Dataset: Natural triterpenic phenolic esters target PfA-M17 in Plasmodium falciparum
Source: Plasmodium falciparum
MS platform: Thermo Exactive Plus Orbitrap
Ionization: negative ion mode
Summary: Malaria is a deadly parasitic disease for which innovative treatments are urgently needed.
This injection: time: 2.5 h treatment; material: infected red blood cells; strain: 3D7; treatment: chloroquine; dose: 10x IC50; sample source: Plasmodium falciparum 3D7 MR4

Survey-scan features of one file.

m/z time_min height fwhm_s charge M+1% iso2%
87.045 0.06 7.6e6 3 - - -
87.045 0.08 7.3e6 2 - - -
87.045 0.13 6.7e6 4 - - -
87.045 0.18 6.5e6 3 - - -
87.045 0.19 6.8e6 3 - - -
87.045 0.23 6.7e6 6 - - -
87.045 0.26 6.7e6 3 - - -
87.045 0.31 6.4e6 2 1 0 -
87.045 0.33 6.9e6 4 1 0 -
87.045 0.37 6.4e6 2 - - -
87.045 0.40 6.4e6 3 - - -
87.045 0.42 6.1e6 4 - - -
87.045 0.44 6.6e6 3 - - -
87.045 0.48 6.5e6 3 - - -
87.045 0.55 6.5e6 2 - - -
87.045 0.61 6.4e6 8 - - -
87.045 0.63 6.4e6 2 - - -
87.045 0.64 6.3e6 2 - - -
141.016 0.70 7.7e6 11 - - -
87.045 0.71 6.1e6 8 - - -
201.025 0.83 3.2e7 4 1 19 14
343.036 0.83 6.5e6 4 1 33 33
283.027 0.86 8.1e6 5 1 3 14
141.016 0.93 1.3e8 3 - - -
141.016 0.97 1.6e8 4 - - -
141.016 1.02 2.0e8 4 - - -
87.045 1.06 6.5e6 21 - - -
141.016 1.08 2.7e8 5 - - -
142.019 1.11 1.7e7 5 - - -
156.990 1.13 2.7e7 9 1 4 -
87.045 1.13 6.4e6 2 - - -
87.045 1.18 7.1e6 5 - - -
156.990 1.19 3.8e7 5 - - -
141.016 1.23 5.6e8 7 1 4 -
87.045 1.23 6.0e6 2 - - -
551.030 1.24 1.3e7 15 1 15 -
649.007 1.27 7.6e6 12 1 20 6
141.016 1.28 6.6e8 2 1 0 1
223.019 1.28 1.5e8 13 1 7 1
305.022 1.28 1.1e8 13 1 9 2
156.990 1.28 6.2e7 6 1 4 7
387.025 1.28 5.3e7 14 1 11 2
320.996 1.28 4.0e7 10 1 9 7
142.019 1.28 3.2e7 4 1 2 1
402.998 1.28 2.8e7 11 1 11 7
469.027 1.28 2.5e7 14 1 13 3
238.993 1.28 2.1e7 10 1 7 7
485.001 1.28 1.8e7 11 1 12 5
567.004 1.28 1.3e7 12 - - -
156.990 1.29 5.3e7 2 1 5 9
154.062 1.30 1.8e7 3 1 8 -
236.064 1.30 8.8e6 3 - - -
170.043 1.30 7.5e6 2 1 6 -
184.058 1.30 7.3e6 3 1 6 -
131.046 1.30 6.3e6 2 - - -
227.064 1.31 8.7e6 3 1 8 -
186.038 1.31 6.3e6 3 1 5 -
319.093 1.32 4.8e7 2 1 12 4
239.076 1.32 1.9e7 9 1 9 1
242.079 1.32 7.7e6 2 - - -
401.096 1.32 7.6e6 2 1 11 -
104.035 1.32 6.7e6 2 1 3 -
118.051 1.32 6.4e6 2 1 10 -
145.061 1.33 4.2e7 4 1 5 1
179.055 1.33 2.7e7 7 1 7 1
497.170 1.33 1.3e7 3 1 17 7
131.046 1.33 1.2e7 2 1 4 -
298.113 1.33 1.2e7 2 1 12 -
268.103 1.33 8.6e6 2 1 9 -
88.040 1.33 8.1e6 3 1 2 -
284.097 1.33 7.4e6 2 1 12 -
325.124 1.33 7.1e6 2 1 10 -
237.090 1.35 6.4e8 3 1 9 4
417.153 1.35 8.1e7 7 1 15 4
383.159 1.35 1.2e7 5 1 13 4
475.188 1.36 4.1e7 5 1 17 8
140.011 1.38 1.4e7 7 - - -
420.156 1.38 9.7e6 10 1 14 4
237.086 1.38 6.6e6 7 - - -
168.042 1.39 6.8e6 5 - - -
378.109 1.40 6.0e6 10 1 11 4
145.061 1.42 1.4e7 3 1 6 -
179.055 1.43 1.6e7 2 - - -
168.042 1.43 7.9e6 10 - - -
242.079 1.44 3.3e7 17 1 8 -
140.011 1.45 1.3e7 11 - - -
179.055 1.46 1.3e7 3 - - -
114.056 1.46 9.6e6 3 1 6 1
114.056 1.48 9.3e6 5 1 6 -
141.016 1.61 2.1e7 6 1 4 -
116.071 1.64 3.7e7 3 - - -
415.182 1.66 1.3e7 6 1 19 2
116.071 1.67 5.6e7 3 1 0 1
255.132 1.68 8.1e6 5 1 11 1
116.071 1.69 5.5e7 2 1 0 1
116.071 1.71 4.2e7 3 1 0 1
198.074 1.71 1.3e7 9 1 7 1
116.071 1.73 3.2e7 4 1 0 -
128.071 1.78 1.6e7 6 1 7 1
141.016 1.85 3.9e7 12 1 5 1
223.019 1.85 1.1e7 18 1 7 1
141.016 1.89 3.6e7 4 - - -
141.016 1.93 3.6e7 12 1 0 -
141.016 1.94 3.7e7 2 1 0 -
148.043 1.99 1.2e7 2 - - -
168.066 1.99 6.5e6 8 1 8 1
387.116 2.03 1.2e7 16 - - -
148.043 2.05 6.5e7 3 1 5 5
148.043 2.07 6.5e7 8 1 5 5
230.046 2.07 9.5e6 9 1 8 4
141.016 2.20 2.0e7 4 - - -
87.045 2.24 5.9e6 7 - - -
141.016 2.30 2.2e7 8 1 5 -
141.016 2.40 2.0e7 7 1 0 -
141.016 2.46 1.6e7 4 - - -
130.087 2.51 4.1e7 2 - - -
212.090 2.53 7.5e6 6 1 10 1
130.087 2.54 2.7e8 5 1 7 -
189.051 2.56 7.6e6 5 - - -
130.087 2.58 2.6e8 3 1 0 -
283.163 2.58 1.1e7 7 1 13 -
130.087 2.61 2.5e8 6 1 0 -
189.051 2.63 1.5e7 5 1 7 1
212.090 2.65 6.2e6 11 - - -
131.090 2.68 6.4e6 2 - - -
141.016 2.70 7.8e6 15 - - -
253.085 2.70 6.5e6 6 1 9 5
141.016 2.72 7.3e6 3 - - -
131.090 2.74 7.8e6 4 - - -
130.087 2.79 2.3e8 5 1 7 -
146.045 2.81 2.2e8 4 1 4 1
130.087 2.82 2.0e8 3 - - -
128.035 2.83 1.4e7 4 - - -
180.066 2.85 5.9e7 7 1 10 1
147.048 2.86 2.6e7 6 - - -
128.035 2.87 1.9e7 5 - - -
146.045 2.90 4.3e8 8 - - -
315.080 2.91 1.0e7 32 1 12 2
128.035 2.92 2.1e7 4 1 0 -
128.035 2.95 1.9e7 3 - - -
146.045 3.01 5.6e8 4 - - -
243.097 3.01 8.1e6 9 1 11 1
128.035 3.03 2.5e7 3 1 5 1
135.031 3.05 6.7e6 5 1 5 -
146.045 3.09 7.7e8 2 1 0 1
147.048 3.09 4.8e7 17 1 15 1
128.035 3.10 3.6e7 9 1 5 -
293.098 3.10 2.0e7 15 - - -
146.045 3.12 7.8e8 7 - - -
146.048 3.14 9.5e6 4 1 5 -
229.082 3.15 4.1e7 11 1 10 1
128.035 3.18 2.3e7 5 1 7 -
128.035 3.24 1.4e7 8 - - -
128.035 3.28 1.1e7 3 - - -
146.045 3.33 1.3e8 4 - - -
146.045 3.37 8.2e7 4 - - -
132.030 3.48 7.4e7 4 1 4 1
146.045 3.48 2.3e7 5 - - -
132.030 3.48 1.2e8 5 1 2 1
133.033 3.55 6.3e6 2 1 18 -
132.030 3.58 1.7e8 7 - - -
146.045 3.60 6.5e6 2 - - -
132.030 3.63 1.7e8 3 - - -
132.030 3.69 1.8e8 4 - - -
88.040 3.74 6.9e6 6 1 4 -
132.030 3.77 2.3e8 3 1 4 -
137.040 3.79 7.2e6 4 - - -
287.049 3.79 7.1e6 20 - - -
132.030 3.80 2.8e8 3 - - -
133.033 3.83 1.2e7 5 1 16 -
88.040 3.84 8.1e6 7 1 4 1
137.040 3.84 7.0e6 6 - - -
132.030 3.86 2.9e8 6 1 4 -
88.040 3.87 7.7e6 7 1 4 -
287.049 3.89 7.4e6 13 - - -
132.030 3.91 2.5e8 5 1 0 1
88.040 3.92 6.7e6 3 - - -
132.030 4.01 1.3e8 8 - - -
132.030 4.24 1.2e7 3 - - -
132.030 4.34 7.0e6 11 - - -
318.173 4.49 3.6e7 15 1 20 31
378.194 4.49 1.4e7 15 1 22 32
141.016 4.50 6.0e6 11 1 5 -
179.055 5.04 1.4e7 5 1 6 1
195.050 5.16 1.2e8 6 1 7 1
391.108 5.16 6.4e6 4 1 14 3
135.029 5.19 7.1e6 3 1 4 1
135.029 5.21 7.4e6 6 1 4 1
241.011 5.29 1.2e7 28 1 7 2
247.092 5.33 7.4e6 5 1 10 1
445.051 5.39 3.2e7 26 1 12 -
194.946 5.88 2.3e7 3 - - -
176.935 5.91 1.0e7 4 - - -
96.969 6.03 1.7e8 2 - - -
176.935 6.09 3.7e7 5 1 0 -
96.969 6.12 2.7e8 3 - - -
96.969 6.20 4.6e8 3 - - -
96.969 6.27 5.3e8 3 - - -
87.045 6.28 6.5e6 10 - - -
96.969 6.29 5.3e8 3 - - -
